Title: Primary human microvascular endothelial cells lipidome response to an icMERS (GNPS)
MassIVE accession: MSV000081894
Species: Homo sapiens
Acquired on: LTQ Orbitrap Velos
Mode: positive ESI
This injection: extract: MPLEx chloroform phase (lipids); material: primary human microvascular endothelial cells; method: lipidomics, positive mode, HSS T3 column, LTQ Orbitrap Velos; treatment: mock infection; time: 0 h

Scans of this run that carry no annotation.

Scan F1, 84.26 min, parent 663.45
  mz=607.411 int=100
  mz=551.333 int=16
  mz=646.798 int=9

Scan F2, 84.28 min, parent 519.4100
  mz=502.521 int=100
  mz=501.575 int=82
  mz=492.569 int=43
  mz=461.533 int=29
  mz=459.492 int=23
  mz=475.452 int=18
  mz=431.353 int=14
  mz=181.105 int=14
  mz=435.153 int=13
  mz=351.346 int=12
  mz=295.312 int=12
  mz=503.826 int=12
  mz=267.187 int=11
  mz=432.241 int=11
  mz=258.137 int=11
  mz=151.020 int=10
  mz=178.985 int=10
  mz=225.196 int=10

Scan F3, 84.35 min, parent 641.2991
  mz=624.310 int=100
  mz=267.238 int=60
  mz=623.589 int=26
  mz=340.115 int=21
  mz=524.726 int=11
  mz=625.167 int=5
  mz=622.853 int=5
  mz=567.601 int=4
  mz=284.297 int=3
  mz=470.449 int=3
  mz=249.289 int=2
  mz=319.191 int=2
  mz=581.526 int=2
  mz=633.241 int=2
  mz=151.125 int=2
  mz=283.304 int=2
  mz=583.509 int=2

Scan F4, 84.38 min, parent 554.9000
  mz=537.795 int=100
  mz=536.685 int=24
  mz=538.525 int=11
  mz=470.414 int=8
  mz=546.344 int=5
  mz=497.341 int=4
  mz=271.233 int=4
  mz=495.289 int=3
  mz=518.402 int=3
  mz=395.327 int=3
  mz=452.909 int=3
  mz=419.243 int=3
  mz=352.254 int=3
  mz=281.228 int=2
  mz=309.250 int=2
  mz=296.369 int=2
  mz=481.337 int=2
  mz=494.298 int=2

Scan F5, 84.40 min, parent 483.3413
  mz=466.267 int=100
  mz=465.129 int=35
  mz=399.109 int=30
  mz=425.295 int=28
  mz=475.277 int=23
  mz=467.202 int=21
  mz=329.259 int=17
  mz=427.406 int=13
  mz=409.198 int=13
  mz=448.425 int=13
  mz=171.174 int=11
  mz=344.258 int=10
  mz=423.213 int=10
  mz=339.221 int=9
  mz=343.356 int=9
  mz=301.212 int=8
  mz=424.206 int=8
  mz=436.291 int=6

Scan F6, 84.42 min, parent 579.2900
  mz=301.118 int=100
  mz=562.645 int=27
  mz=561.231 int=5
  mz=570.998 int=4
  mz=563.388 int=4
  mz=520.560 int=2

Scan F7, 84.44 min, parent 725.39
  mz=708.142 int=100
  mz=351.431 int=76
  mz=608.794 int=65
  mz=666.606 int=50
  mz=333.397 int=28
  mz=364.327 int=25
  mz=365.314 int=20
  mz=340.130 int=17
  mz=627.626 int=16
  mz=665.938 int=15
  mz=706.818 int=14
  mz=361.272 int=13
  mz=594.926 int=10
  mz=283.342 int=8
  mz=651.618 int=7
  mz=667.557 int=7
  mz=687.021 int=7
  mz=708.918 int=7

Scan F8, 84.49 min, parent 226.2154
  mz=208.211 int=100
  mz=166.146 int=81
  mz=100.135 int=56
  mz=169.056 int=47
  mz=209.249 int=46
  mz=167.137 int=45
  mz=185.019 int=28
  mz=193.141 int=27
  mz=184.103 int=22
  mz=155.170 int=12
  mz=185.932 int=8
  mz=150.037 int=8
  mz=171.177 int=8
  mz=194.212 int=7
  mz=142.087 int=7
  mz=153.195 int=6
  mz=199.194 int=5
  mz=113.088 int=5

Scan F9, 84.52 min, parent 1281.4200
  mz=1027.123 int=100
  mz=1264.331 int=87
  mz=561.702 int=53
  mz=505.723 int=45
  mz=1251.488 int=44
  mz=1222.241 int=40
  mz=685.624 int=39
  mz=1224.143 int=38
  mz=1014.896 int=36
  mz=1142.310 int=33
  mz=1154.165 int=33
  mz=1223.007 int=32
  mz=294.963 int=28
  mz=1210.314 int=28
  mz=985.966 int=28
  mz=1259.517 int=28
  mz=1230.146 int=26
  mz=697.771 int=25

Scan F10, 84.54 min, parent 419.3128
  mz=275.198 int=100
  mz=127.094 int=82
  mz=401.283 int=28
  mz=293.237 int=27
  mz=289.198 int=24
  mz=141.150 int=23
  mz=261.186 int=21
  mz=149.068 int=19
  mz=360.931 int=13
  mz=167.090 int=11
  mz=307.178 int=10
  mz=279.252 int=9
  mz=334.146 int=8
  mz=359.274 int=6
  mz=137.153 int=5
  mz=378.198 int=5
  mz=181.169 int=5
  mz=179.103 int=4

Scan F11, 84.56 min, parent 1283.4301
  mz=1240.337 int=100
  mz=1265.305 int=96
  mz=1261.700 int=41
  mz=1194.556 int=40
  mz=558.394 int=40
  mz=860.618 int=34
  mz=870.692 int=31
  mz=1266.615 int=30
  mz=693.527 int=29
  mz=1049.934 int=28
  mz=419.012 int=26
  mz=1072.812 int=22
  mz=1147.919 int=20
  mz=1248.295 int=20
  mz=1030.927 int=19
  mz=1226.915 int=19
  mz=678.610 int=18
  mz=968.040 int=16

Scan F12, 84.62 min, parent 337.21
  mz=319.299 int=100
  mz=151.150 int=45
  mz=237.266 int=21
  mz=163.099 int=18
  mz=154.108 int=18
  mz=263.769 int=15
  mz=213.187 int=14
  mz=169.097 int=12
  mz=309.210 int=12
  mz=299.908 int=10
  mz=320.084 int=9
  mz=219.251 int=8
  mz=175.088 int=6
  mz=280.317 int=6
  mz=245.229 int=6
  mz=108.006 int=6
  mz=111.114 int=5
  mz=278.782 int=5

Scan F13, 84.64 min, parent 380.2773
  mz=362.346 int=100
  mz=363.409 int=69
  mz=322.052 int=49
  mz=321.192 int=37
  mz=295.124 int=33
  mz=320.166 int=29
  mz=254.027 int=27
  mz=107.980 int=25
  mz=345.159 int=23
  mz=344.290 int=21
  mz=335.357 int=20
  mz=372.360 int=19
  mz=293.051 int=17
  mz=306.262 int=15
  mz=179.908 int=15
  mz=206.175 int=14
  mz=303.176 int=14
  mz=324.273 int=14

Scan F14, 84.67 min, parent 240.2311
  mz=180.176 int=100
  mz=194.156 int=83
  mz=100.129 int=72
  mz=182.089 int=64
  mz=181.083 int=51
  mz=222.213 int=34
  mz=169.148 int=19
  mz=164.181 int=19
  mz=141.140 int=18
  mz=183.219 int=14
  mz=179.066 int=13
  mz=206.147 int=11
  mz=134.096 int=6
  mz=153.058 int=5
  mz=166.988 int=4
  mz=139.124 int=3
  mz=143.033 int=2

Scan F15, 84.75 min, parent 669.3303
  mz=652.416 int=100
  mz=295.326 int=68
  mz=651.623 int=24
  mz=340.060 int=21
  mz=552.672 int=15
  mz=277.328 int=9
  mz=650.510 int=6
  mz=311.372 int=6
  mz=283.303 int=5
  mz=567.888 int=5
  mz=633.233 int=4
  mz=653.292 int=4
  mz=342.029 int=4
  mz=609.565 int=3
  mz=436.124 int=3
  mz=312.366 int=3
  mz=295.998 int=3

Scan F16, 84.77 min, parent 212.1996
  mz=141.178 int=100
  mz=194.210 int=61
  mz=166.179 int=59
  mz=100.064 int=47
  mz=152.200 int=47
  mz=195.187 int=45
  mz=57.981 int=38
  mz=179.099 int=23
  mz=170.180 int=12
  mz=183.237 int=11
  mz=177.171 int=7
  mz=167.148 int=5
  mz=182.177 int=5
  mz=137.167 int=4
  mz=140.130 int=4
  mz=136.069 int=3
  mz=114.104 int=3

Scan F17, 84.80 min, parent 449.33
  mz=141.080 int=100
  mz=291.165 int=88
  mz=290.120 int=81
  mz=142.139 int=51
  mz=289.143 int=46
  mz=309.233 int=30
  mz=308.159 int=23
  mz=100.111 int=15
  mz=143.181 int=13
  mz=431.359 int=11
  mz=149.047 int=7
  mz=150.063 int=6
  mz=83.089 int=4
  mz=151.051 int=4
  mz=432.092 int=4
  mz=303.233 int=4
  mz=391.226 int=3
  mz=393.045 int=3

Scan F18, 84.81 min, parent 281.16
  mz=150.026 int=100
  mz=151.028 int=77
  mz=149.023 int=61
  mz=162.819 int=12
  mz=140.141 int=12
  mz=240.274 int=11

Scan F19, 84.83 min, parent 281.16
  mz=207.159 int=100
  mz=206.123 int=56
  mz=205.183 int=34
  mz=263.202 int=24
  mz=150.082 int=16
  mz=151.010 int=15
  mz=149.117 int=11
  mz=264.226 int=6
  mz=181.221 int=4
  mz=239.165 int=2
  mz=197.122 int=2
  mz=237.196 int=2

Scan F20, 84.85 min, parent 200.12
  mz=183.205 int=100
  mz=182.204 int=64
  mz=154.127 int=53
  mz=103.128 int=26
  mz=140.132 int=26
  mz=57.067 int=26
  mz=84.028 int=17
  mz=100.117 int=16
  mz=158.983 int=11
  mz=114.139 int=9
  mz=158.093 int=8
  mz=73.019 int=8
  mz=170.143 int=7
  mz=83.099 int=6
  mz=141.026 int=6
  mz=160.003 int=6
  mz=161.100 int=6
  mz=185.197 int=5

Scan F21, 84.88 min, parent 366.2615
  mz=309.064 int=100
  mz=349.229 int=99
  mz=348.223 int=78
  mz=340.258 int=34
  mz=279.052 int=27
  mz=295.994 int=24
  mz=308.306 int=23
  mz=267.195 int=22
  mz=310.221 int=18
  mz=254.122 int=17
  mz=306.185 int=14
  mz=159.176 int=13
  mz=307.040 int=13
  mz=292.323 int=13
  mz=212.061 int=13
  mz=249.235 int=12
  mz=331.410 int=12
  mz=320.736 int=11

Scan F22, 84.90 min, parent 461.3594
  mz=289.084 int=100
  mz=303.136 int=85
  mz=141.110 int=73
  mz=155.156 int=57
  mz=99.100 int=41
  mz=85.113 int=34
  mz=307.289 int=30
  mz=321.178 int=24
  mz=149.036 int=12
  mz=83.086 int=6
  mz=403.275 int=5
  mz=443.313 int=4
  mz=153.977 int=2

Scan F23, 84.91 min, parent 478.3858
  mz=419.850 int=100
  mz=360.837 int=35
  mz=322.913 int=22
  mz=304.903 int=21
  mz=167.993 int=15
  mz=263.900 int=8
  mz=102.127 int=8
  mz=418.859 int=4
  mz=370.897 int=3
  mz=239.873 int=3
  mz=365.203 int=3
  mz=389.206 int=3
  mz=199.923 int=2
  mz=109.863 int=2

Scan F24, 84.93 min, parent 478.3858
  mz=460.381 int=100
  mz=461.432 int=51
  mz=443.406 int=27
  mz=447.339 int=26
  mz=421.214 int=18
  mz=419.395 int=16
  mz=283.995 int=15
  mz=462.257 int=13
  mz=433.371 int=12
  mz=285.015 int=10
  mz=397.170 int=10
  mz=435.341 int=10
  mz=436.801 int=9
  mz=281.335 int=9
  mz=348.716 int=9
  mz=349.388 int=9
  mz=415.199 int=9
  mz=411.344 int=9

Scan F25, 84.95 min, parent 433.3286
  mz=275.116 int=100
  mz=127.166 int=77
  mz=289.186 int=71
  mz=141.115 int=68
  mz=293.151 int=29
  mz=307.269 int=22
  mz=99.113 int=22
  mz=149.077 int=20
  mz=320.791 int=6
  mz=416.288 int=5
  mz=323.027 int=5
  mz=155.189 int=4
  mz=415.296 int=4
  mz=288.312 int=3
  mz=322.033 int=3
  mz=375.184 int=3
  mz=139.924 int=2

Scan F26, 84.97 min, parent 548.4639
  mz=530.569 int=100
  mz=531.649 int=58
  mz=490.454 int=46
  mz=475.476 int=31
  mz=489.485 int=30
  mz=464.243 int=25
  mz=376.347 int=24
  mz=361.663 int=23
  mz=408.273 int=18
  mz=540.395 int=18
  mz=463.404 int=18
  mz=413.204 int=18
  mz=348.315 int=17
  mz=267.302 int=17
  mz=418.396 int=17
  mz=461.397 int=17
  mz=504.384 int=16
  mz=179.092 int=16

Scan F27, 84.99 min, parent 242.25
  mz=184.221 int=100
  mz=182.060 int=73
  mz=143.129 int=53
  mz=224.223 int=31
  mz=183.100 int=23
  mz=225.020 int=18
  mz=160.207 int=10
  mz=156.187 int=9
  mz=197.199 int=6
  mz=171.134 int=5
  mz=185.102 int=4
  mz=135.914 int=3
  mz=130.077 int=3
  mz=168.125 int=2
  mz=128.129 int=2
  mz=161.136 int=2

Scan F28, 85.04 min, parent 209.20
  mz=149.008 int=100
  mz=190.948 int=83
  mz=167.022 int=55
  mz=182.188 int=8

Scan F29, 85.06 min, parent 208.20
  mz=100.111 int=100
  mz=152.141 int=74

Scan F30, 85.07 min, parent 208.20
  mz=167.131 int=100
  mz=149.152 int=91
  mz=191.097 int=59
  mz=166.173 int=36
  mz=68.967 int=8
  mz=57.051 int=5

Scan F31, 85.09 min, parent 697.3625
  mz=323.311 int=100
  mz=680.492 int=52
  mz=679.832 int=47
  mz=340.002 int=26
  mz=678.729 int=14
  mz=639.472 int=14
  mz=580.663 int=13
  mz=305.333 int=10
  mz=552.721 int=9
  mz=599.628 int=6
  mz=637.275 int=5
  mz=311.337 int=4
  mz=611.508 int=4
  mz=667.012 int=3
  mz=397.421 int=3
  mz=563.886 int=3
  mz=577.791 int=3
  mz=538.315 int=3

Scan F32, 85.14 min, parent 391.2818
  mz=149.040 int=100
  mz=279.159 int=88
  mz=113.128 int=35
  mz=167.031 int=22
  mz=261.126 int=16

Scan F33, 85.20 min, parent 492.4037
  mz=474.462 int=100
  mz=483.955 int=82
  mz=475.427 int=38
  mz=434.489 int=30
  mz=433.777 int=29
  mz=357.202 int=24
  mz=436.232 int=23
  mz=270.196 int=22
  mz=293.314 int=19
  mz=432.206 int=18
  mz=407.207 int=16
  mz=417.285 int=14
  mz=446.380 int=13
  mz=445.531 int=12
  mz=249.267 int=12
  mz=125.122 int=11
  mz=205.182 int=10
  mz=365.451 int=9

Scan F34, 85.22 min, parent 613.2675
  mz=596.135 int=100
  mz=239.294 int=35
  mz=340.118 int=18
  mz=594.920 int=15
  mz=596.828 int=12
  mz=555.305 int=8
  mz=529.428 int=7
  mz=357.252 int=7
  mz=585.252 int=7
  mz=553.569 int=6
  mz=264.312 int=5
  mz=554.381 int=5
  mz=358.235 int=5
  mz=571.339 int=5
  mz=355.149 int=4
  mz=356.264 int=4
  mz=598.358 int=4
  mz=528.104 int=4

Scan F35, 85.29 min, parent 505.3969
  mz=497.289 int=100
  mz=487.683 int=73
  mz=445.250 int=38
  mz=447.205 int=36
  mz=488.446 int=26
  mz=478.451 int=21
  mz=489.264 int=19
  mz=451.495 int=17
  mz=473.247 int=17
  mz=392.122 int=15
  mz=263.187 int=15
  mz=391.238 int=14
  mz=448.521 int=13
  mz=195.224 int=13
  mz=235.155 int=13
  mz=323.361 int=13
  mz=375.918 int=12
  mz=417.216 int=12

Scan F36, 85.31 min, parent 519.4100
  mz=501.512 int=100
  mz=502.489 int=47
  mz=461.112 int=40
  mz=403.218 int=28
  mz=367.348 int=25
  mz=435.236 int=18
  mz=183.064 int=17
  mz=351.359 int=16
  mz=309.026 int=14
  mz=503.343 int=14
  mz=459.505 int=14
  mz=311.063 int=14
  mz=474.966 int=14
  mz=393.250 int=14
  mz=341.367 int=13
  mz=429.194 int=13
  mz=511.937 int=13
  mz=483.443 int=12

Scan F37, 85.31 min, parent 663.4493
  mz=495.263 int=100
  mz=551.326 int=63
  mz=607.388 int=16
  mz=439.200 int=14

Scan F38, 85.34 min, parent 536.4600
  mz=417.855 int=100
  mz=476.867 int=51
  mz=281.050 int=26
  mz=358.842 int=26
  mz=302.907 int=23
  mz=320.918 int=22
  mz=299.060 int=18
  mz=149.044 int=17
  mz=418.857 int=13
  mz=304.902 int=11
  mz=322.913 int=11
  mz=374.838 int=10
  mz=477.870 int=9
  mz=392.850 int=9
  mz=433.848 int=9
  mz=261.906 int=9
  mz=451.861 int=9
  mz=415.036 int=8

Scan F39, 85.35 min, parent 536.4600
  mz=519.136 int=100
  mz=520.237 int=35
  mz=503.252 int=21
  mz=477.013 int=13
  mz=281.159 int=13
  mz=476.010 int=12
  mz=504.066 int=9
  mz=417.987 int=8
  mz=528.291 int=6
  mz=478.395 int=3
  mz=494.825 int=3
  mz=493.548 int=3
  mz=300.295 int=3
  mz=501.829 int=2

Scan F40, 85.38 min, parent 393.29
  mz=376.307 int=100
  mz=281.196 int=89
  mz=150.015 int=70
  mz=149.125 int=66
  mz=280.169 int=61
  mz=375.370 int=41
  mz=151.116 int=33
  mz=263.122 int=24
  mz=113.119 int=21
  mz=279.234 int=19
  mz=333.176 int=12
  mz=167.151 int=11
  mz=290.307 int=10
  mz=262.238 int=9
  mz=168.146 int=8
  mz=309.286 int=8
  mz=249.015 int=8
  mz=169.139 int=7

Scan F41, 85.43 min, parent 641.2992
  mz=624.211 int=100
  mz=267.229 int=52
  mz=340.113 int=19
  mz=622.447 int=12
  mz=524.687 int=4
  mz=249.263 int=3
  mz=165.180 int=3
  mz=578.265 int=3
  mz=367.182 int=2
  mz=583.471 int=2

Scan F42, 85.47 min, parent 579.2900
  mz=301.137 int=100
  mz=562.624 int=21
  mz=571.066 int=3
  mz=296.315 int=3
  mz=561.394 int=2

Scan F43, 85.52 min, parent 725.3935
  mz=351.325 int=100
  mz=608.728 int=84
  mz=666.567 int=58
  mz=364.236 int=46
  mz=707.815 int=45
  mz=333.366 int=43
  mz=708.532 int=42
  mz=365.349 int=36
  mz=627.690 int=31
  mz=667.531 int=25
  mz=339.938 int=21
  mz=640.424 int=17
  mz=601.638 int=13
  mz=580.626 int=11
  mz=362.325 int=9
  mz=361.332 int=9
  mz=665.764 int=9
  mz=334.326 int=8

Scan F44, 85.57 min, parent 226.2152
  mz=208.178 int=100
  mz=209.126 int=77
  mz=166.152 int=76
  mz=169.186 int=50
  mz=58.065 int=34
  mz=185.006 int=34
  mz=140.133 int=21
  mz=181.180 int=16
  mz=138.174 int=14
  mz=186.035 int=8
  mz=154.150 int=8
  mz=127.154 int=8
  mz=123.914 int=6
  mz=142.046 int=5
  mz=182.133 int=4
  mz=210.131 int=4
  mz=184.145 int=4
  mz=151.153 int=3

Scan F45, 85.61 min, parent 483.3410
  mz=466.523 int=100
  mz=465.438 int=86
  mz=329.268 int=60
  mz=343.221 int=41
  mz=425.428 int=31
  mz=474.897 int=24
  mz=171.039 int=23
  mz=347.069 int=19
  mz=125.145 int=18
  mz=227.097 int=16
  mz=213.264 int=15
  mz=170.077 int=14
  mz=216.252 int=13
  mz=239.195 int=13
  mz=424.408 int=12

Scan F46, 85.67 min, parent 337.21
  mz=319.390 int=100
  mz=263.329 int=28
  mz=159.134 int=26
  mz=221.173 int=22
  mz=279.121 int=21
  mz=249.178 int=18
  mz=211.268 int=17
  mz=291.250 int=15
  mz=251.201 int=14
  mz=205.842 int=12
  mz=217.234 int=10
  mz=310.137 int=9
  mz=172.981 int=9
  mz=163.202 int=9
  mz=302.312 int=8
  mz=273.330 int=8
  mz=252.112 int=7
  mz=320.122 int=6

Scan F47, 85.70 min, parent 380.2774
  mz=362.280 int=100
  mz=322.127 int=60
  mz=363.228 int=52
  mz=321.388 int=40
  mz=338.383 int=38
  mz=107.847 int=34
  mz=268.313 int=31
  mz=295.011 int=29
  mz=319.953 int=23
  mz=336.246 int=22
  mz=324.235 int=22
  mz=244.306 int=20
  mz=294.053 int=20
  mz=344.168 int=15
  mz=364.020 int=14
  mz=205.198 int=14
  mz=202.199 int=13
  mz=264.228 int=13

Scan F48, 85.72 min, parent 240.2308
  mz=100.094 int=100
  mz=182.043 int=100
  mz=180.194 int=65
  mz=181.175 int=63
  mz=194.189 int=42
  mz=223.235 int=32
  mz=154.178 int=21
  mz=183.211 int=20
  mz=152.134 int=9
  mz=198.246 int=7
  mz=179.221 int=6
  mz=155.098 int=5
  mz=205.116 int=5
  mz=122.046 int=5
  mz=170.185 int=3
  mz=64.906 int=3
  mz=136.138 int=3
  mz=208.255 int=3

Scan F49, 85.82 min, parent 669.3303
  mz=652.171 int=100
  mz=295.301 int=69
  mz=340.058 int=24
  mz=650.654 int=13
  mz=552.685 int=12
  mz=595.470 int=2
  mz=660.625 int=2

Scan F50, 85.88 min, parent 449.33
  mz=141.098 int=100
  mz=291.134 int=85
  mz=290.173 int=85
  mz=142.116 int=56
  mz=289.071 int=38
  mz=309.150 int=35
  mz=99.132 int=23
  mz=143.102 int=17
  mz=308.262 int=15
  mz=307.210 int=12
  mz=431.404 int=9
  mz=391.244 int=9
  mz=100.130 int=7
  mz=150.052 int=7
  mz=393.169 int=6
  mz=253.252 int=4
  mz=365.401 int=4
  mz=84.025 int=4

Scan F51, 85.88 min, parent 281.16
  mz=150.026 int=100
  mz=151.027 int=89
  mz=149.023 int=67
  mz=264.238 int=18
  mz=227.862 int=14
  mz=231.944 int=13
  mz=180.856 int=13

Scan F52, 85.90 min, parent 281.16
  mz=207.092 int=100
  mz=206.075 int=39
  mz=205.048 int=20
  mz=263.215 int=14
  mz=150.047 int=13
  mz=151.008 int=13
  mz=264.245 int=6
  mz=148.989 int=6
  mz=221.083 int=5
  mz=235.244 int=4
  mz=193.211 int=3
  mz=247.292 int=2
  mz=123.157 int=2
  mz=183.204 int=2

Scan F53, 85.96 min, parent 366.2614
  mz=348.343 int=100
  mz=349.257 int=97
  mz=309.134 int=72
  mz=308.239 int=41
  mz=340.122 int=29
  mz=281.228 int=26
  mz=177.200 int=24
  mz=243.208 int=22
  mz=339.361 int=18
  mz=250.275 int=16
  mz=236.122 int=14
  mz=215.182 int=13
  mz=113.099 int=13
  mz=350.228 int=11
  mz=163.086 int=11
  mz=306.264 int=9
  mz=335.377 int=9
  mz=347.714 int=9

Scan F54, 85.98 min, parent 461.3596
  mz=289.047 int=100
  mz=141.107 int=79
  mz=303.126 int=74
  mz=155.138 int=60
  mz=99.070 int=42
  mz=307.180 int=35
  mz=85.088 int=34
  mz=321.192 int=33
  mz=149.036 int=10
  mz=113.151 int=8
  mz=461.362 int=6
  mz=443.346 int=6
  mz=83.047 int=6
  mz=444.354 int=5
  mz=302.049 int=5
  mz=167.104 int=4
  mz=97.120 int=2
  mz=403.278 int=2

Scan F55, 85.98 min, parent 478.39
  mz=419.850 int=100
  mz=360.837 int=23
  mz=304.903 int=22
  mz=322.913 int=21
  mz=167.993 int=12
  mz=102.127 int=8
  mz=263.901 int=5
  mz=418.857 int=4
  mz=329.977 int=3
  mz=423.873 int=2
  mz=221.043 int=2
  mz=118.949 int=2

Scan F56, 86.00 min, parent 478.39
  mz=460.335 int=100
  mz=461.297 int=91
  mz=419.466 int=38
  mz=420.377 int=33
  mz=436.996 int=29
  mz=443.162 int=25
  mz=433.452 int=25
  mz=421.285 int=24
  mz=418.238 int=24
  mz=288.824 int=24
  mz=446.366 int=21
  mz=463.101 int=19
  mz=462.227 int=18
  mz=343.076 int=18
  mz=469.310 int=17
  mz=377.224 int=17
  mz=356.401 int=16
  mz=360.934 int=16

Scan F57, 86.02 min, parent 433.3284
  mz=275.063 int=100
  mz=289.118 int=93
  mz=141.097 int=84
  mz=127.128 int=77
  mz=85.098 int=50
  mz=293.120 int=31
  mz=307.163 int=24
  mz=149.024 int=23
  mz=99.051 int=21
  mz=320.941 int=9
  mz=274.076 int=7
  mz=415.375 int=7
  mz=322.913 int=6
  mz=416.347 int=5
  mz=287.864 int=3
  mz=154.159 int=3
  mz=375.355 int=2
  mz=376.408 int=2

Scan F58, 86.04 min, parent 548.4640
  mz=531.492 int=100
  mz=530.383 int=50
  mz=490.375 int=34
  mz=491.460 int=28
  mz=540.722 int=23
  mz=488.138 int=20
  mz=489.285 int=20
  mz=463.319 int=19
  mz=348.424 int=19
  mz=367.250 int=17
  mz=270.233 int=15
  mz=306.259 int=15
  mz=418.232 int=14
  mz=428.315 int=14
  mz=301.255 int=13
  mz=234.192 int=13
  mz=532.406 int=13
  mz=461.331 int=12

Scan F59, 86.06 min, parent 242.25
  mz=184.186 int=100
  mz=182.024 int=49
  mz=196.234 int=38
  mz=183.027 int=30
  mz=224.238 int=20
  mz=225.191 int=16
  mz=156.204 int=12
  mz=200.010 int=12
  mz=198.203 int=12
  mz=226.068 int=9
  mz=86.086 int=5
  mz=201.008 int=2
  mz=185.218 int=2

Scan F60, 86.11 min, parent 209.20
  mz=149.035 int=100
  mz=191.096 int=76
  mz=167.037 int=48
  mz=139.137 int=9
  mz=166.192 int=2

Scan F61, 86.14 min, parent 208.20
  mz=100.111 int=100

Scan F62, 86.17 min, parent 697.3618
  mz=323.328 int=100
  mz=680.413 int=68
  mz=679.692 int=37
  mz=580.691 int=27
  mz=339.973 int=24
  mz=305.376 int=18
  mz=678.442 int=10
  mz=552.779 int=9
  mz=573.551 int=7
  mz=551.048 int=5
  mz=638.401 int=5
  mz=517.203 int=4
  mz=612.735 int=3
  mz=596.440 int=3
  mz=409.355 int=3
  mz=324.042 int=3
  mz=599.601 int=3
  mz=373.665 int=3

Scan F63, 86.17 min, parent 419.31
  mz=360.837 int=100
  mz=149.023 int=20
  mz=335.831 int=3
  mz=384.762 int=3
  mz=359.828 int=3
  mz=222.092 int=2
  mz=190.957 int=2
  mz=112.903 int=2
  mz=320.107 int=2
  mz=91.923 int=2

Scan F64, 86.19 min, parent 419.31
  mz=275.107 int=100
  mz=127.136 int=45
  mz=261.037 int=28
  mz=401.420 int=24
  mz=149.126 int=19
  mz=360.859 int=17
  mz=113.112 int=14
  mz=279.217 int=13
  mz=293.220 int=13
  mz=289.170 int=10
  mz=402.309 int=10
  mz=307.199 int=8
  mz=191.209 int=8
  mz=375.239 int=6
  mz=334.257 int=5
  mz=377.249 int=4
  mz=265.253 int=4
  mz=273.224 int=4

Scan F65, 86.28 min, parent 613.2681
  mz=596.165 int=100
  mz=239.275 int=25
  mz=340.032 int=14
  mz=356.217 int=6
  mz=528.495 int=6
  mz=557.576 int=6
  mz=357.063 int=5
  mz=553.450 int=5
  mz=358.221 int=5
  mz=355.236 int=4
  mz=472.115 int=4
  mz=554.400 int=3
  mz=584.112 int=3
  mz=499.010 int=3
  mz=351.404 int=3
  mz=229.209 int=3
  mz=359.134 int=3
  mz=555.547 int=2

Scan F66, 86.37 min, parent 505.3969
  mz=487.426 int=100
  mz=488.291 int=66
  mz=447.232 int=53
  mz=496.945 int=49
  mz=393.375 int=46
  mz=282.114 int=32
  mz=281.279 int=31
  mz=459.341 int=27
  mz=446.356 int=25
  mz=420.161 int=22
  mz=369.697 int=22
  mz=335.239 int=21
  mz=277.266 int=21
  mz=463.067 int=20
  mz=357.316 int=18
  mz=501.197 int=18
  mz=489.268 int=15
  mz=211.258 int=14

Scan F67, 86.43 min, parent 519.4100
  mz=501.535 int=100
  mz=502.478 int=70
  mz=461.317 int=50
  mz=459.311 int=39
  mz=445.365 int=33
  mz=485.370 int=31
  mz=427.085 int=23
  mz=292.249 int=21
  mz=460.208 int=21
  mz=207.755 int=21
  mz=194.181 int=20
  mz=317.973 int=20
  mz=179.036 int=18
  mz=327.000 int=18
  mz=356.356 int=18
  mz=503.277 int=18
  mz=213.151 int=17
  mz=389.089 int=17

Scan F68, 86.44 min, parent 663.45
  mz=551.325 int=100
  mz=495.263 int=65
  mz=607.388 int=53
  mz=663.450 int=12
  mz=439.200 int=3

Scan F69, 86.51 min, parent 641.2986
  mz=624.285 int=100
  mz=267.331 int=55
  mz=340.055 int=34
  mz=623.611 int=27
  mz=622.739 int=6
  mz=621.960 int=5
  mz=583.174 int=5
  mz=249.194 int=5
  mz=624.937 int=4
  mz=552.576 int=4
  mz=605.664 int=3
  mz=530.373 int=3
  mz=581.302 int=3
  mz=167.153 int=3
  mz=524.714 int=3
  mz=265.956 int=3
  mz=511.443 int=2
  mz=323.341 int=2

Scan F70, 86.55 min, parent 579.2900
  mz=301.128 int=100
  mz=562.728 int=20
  mz=561.628 int=2

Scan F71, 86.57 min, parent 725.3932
  mz=351.434 int=100
  mz=708.354 int=89
  mz=608.907 int=84
  mz=666.657 int=64
  mz=364.295 int=47
  mz=365.404 int=34
  mz=707.264 int=34
  mz=627.721 int=31
  mz=340.061 int=24
  mz=667.661 int=12
  mz=695.637 int=11
  mz=605.796 int=11
  mz=591.196 int=9
  mz=665.690 int=9
  mz=717.045 int=9
  mz=361.281 int=8
  mz=601.661 int=7
  mz=626.630 int=7

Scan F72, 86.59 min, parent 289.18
  mz=229.169 int=100
  mz=271.212 int=72
  mz=106.142 int=71
  mz=272.139 int=50
  mz=247.228 int=44
  mz=230.135 int=30
  mz=107.124 int=26
  mz=114.101 int=21
  mz=245.145 int=21
  mz=261.284 int=20
  mz=227.254 int=19
  mz=231.034 int=15
  mz=189.152 int=13
  mz=204.009 int=10
  mz=141.179 int=9
  mz=113.024 int=8
  mz=253.198 int=8
  mz=186.100 int=7

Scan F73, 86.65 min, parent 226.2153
  mz=180.170 int=100
  mz=208.256 int=99
  mz=226.211 int=82
  mz=166.093 int=74
  mz=100.125 int=55
  mz=72.051 int=31
  mz=169.216 int=31
  mz=167.196 int=28
  mz=164.210 int=28
  mz=168.183 int=19
  mz=138.136 int=17
  mz=123.102 int=17
  mz=151.177 int=16
  mz=141.125 int=12
  mz=180.912 int=10
  mz=185.048 int=10
  mz=194.213 int=9
  mz=185.960 int=8

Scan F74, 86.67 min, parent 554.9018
  mz=537.842 int=100
  mz=536.617 int=14
  mz=470.377 int=7
  mz=495.295 int=6
  mz=469.380 int=4
  mz=494.334 int=4
  mz=270.257 int=4
  mz=511.326 int=3
  mz=546.756 int=3
  mz=538.516 int=3
